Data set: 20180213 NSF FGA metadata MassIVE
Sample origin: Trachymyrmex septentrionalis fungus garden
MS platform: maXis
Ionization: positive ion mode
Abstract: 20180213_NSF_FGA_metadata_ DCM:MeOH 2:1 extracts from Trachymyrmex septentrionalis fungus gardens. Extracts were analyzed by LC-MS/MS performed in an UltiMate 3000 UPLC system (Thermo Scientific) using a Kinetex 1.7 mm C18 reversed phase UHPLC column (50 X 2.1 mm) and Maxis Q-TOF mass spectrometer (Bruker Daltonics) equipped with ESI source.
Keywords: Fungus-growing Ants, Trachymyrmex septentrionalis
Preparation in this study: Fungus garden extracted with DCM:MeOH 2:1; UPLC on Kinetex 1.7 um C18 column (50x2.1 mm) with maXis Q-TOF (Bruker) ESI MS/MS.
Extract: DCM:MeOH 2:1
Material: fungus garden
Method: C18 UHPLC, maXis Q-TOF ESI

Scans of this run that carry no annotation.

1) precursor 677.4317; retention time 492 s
117.090,34%
233.099,34%
233.181,45%
247.134,75%
265.142,58%
293.131,32%
294.135,33%
311.147,32%
394.166,34%
406.170,56%
445.186,38%
445.257,49%
466.239,34%
505.281,37%
547.377,37%
617.404,100%
618.419,38%
619.418,32%

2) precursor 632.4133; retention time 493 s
133.091,10%
174.125,16%
211.093,16%
216.133,16%
244.132,13%
290.142,25%
293.174,10%
308.142,19%
367.847,10%
400.235,11%
460.270,32%
517.343,12%
518.258,11%
520.282,14%
572.386,46%
573.395,20%
630.422,15%
632.410,100%

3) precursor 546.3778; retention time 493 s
107.048,6%
121.102,7%
137.069,8%
165.049,13%
165.097,7%
183.064,14%
185.065,6%
193.138,6%
205.049,6%
207.060,7%
243.084,11%
432.240,10%
433.238,7%
434.258,9%
474.342,7%
489.318,17%
544.434,7%
546.382,100%

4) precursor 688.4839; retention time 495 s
117.090,57%
175.135,38%
186.118,24%
255.153,31%
331.201,23%
371.243,19%
389.250,62%
394.270,23%
429.275,21%
445.278,27%
447.287,98%
503.312,29%
505.337,100%
507.359,22%
561.394,19%
563.378,60%
621.412,34%
680.474,29%

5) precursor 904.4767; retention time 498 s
102.090,5%
145.994,3%
164.010,4%
289.993,3%
303.984,9%
305.981,100%
306.983,15%
307.985,4%
339.179,4%
340.194,4%
463.319,11%
465.343,4%
504.341,3%
575.510,4%
626.250,3%
759.471,3%
803.559,3%
904.482,19%

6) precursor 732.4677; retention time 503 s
184.070,42%
288.158,8%
307.174,8%
500.306,8%
589.547,18%
590.562,11%
591.570,7%
612.411,10%
620.345,9%
672.436,17%
673.452,10%
674.458,8%
728.986,8%
729.513,8%
730.030,9%
730.450,8%
730.484,15%
732.467,100%

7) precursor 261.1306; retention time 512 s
167.086,26%
167.855,52%
168.077,100%
177.045,57%
199.853,43%
220.149,44%
225.883,56%

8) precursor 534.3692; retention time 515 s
100.111,7%
176.034,5%
265.064,11%
266.067,8%
282.284,7%
285.055,9%
321.126,41%
321.162,5%
322.131,8%
363.781,10%
377.123,6%
377.185,100%
377.233,6%
378.190,35%
433.251,50%
472.802,5%
489.350,5%
534.366,5%

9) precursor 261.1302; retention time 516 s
147.086,6%
174.085,15%
186.042,11%
226.136,11%
259.001,5%
261.130,100%

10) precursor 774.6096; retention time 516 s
123.114,5%
184.073,100%
259.238,6%
276.265,14%
277.263,9%
282.279,16%
283.282,4%
294.277,24%
295.277,6%
300.289,14%
301.291,7%
312.287,5%
558.527,8%
575.504,12%
576.535,18%
577.538,4%
594.545,12%
595.549,9%

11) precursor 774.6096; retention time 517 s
184.073,100%
185.074,5%
247.239,4%
259.240,10%
276.269,15%
277.252,8%
282.281,6%
294.281,11%
295.281,5%
300.294,8%
396.348,4%
558.528,6%
575.503,10%
576.532,11%
577.542,5%
589.506,4%
594.539,9%
595.566,6%

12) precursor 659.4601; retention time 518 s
189.127,9%
193.082,13%
195.096,14%
213.160,10%
223.147,8%
258.101,9%
269.140,10%
333.145,19%
334.146,8%
381.288,9%
417.267,12%
443.341,11%
465.330,17%
547.332,14%
548.330,13%
599.445,8%
600.440,12%
659.458,100%
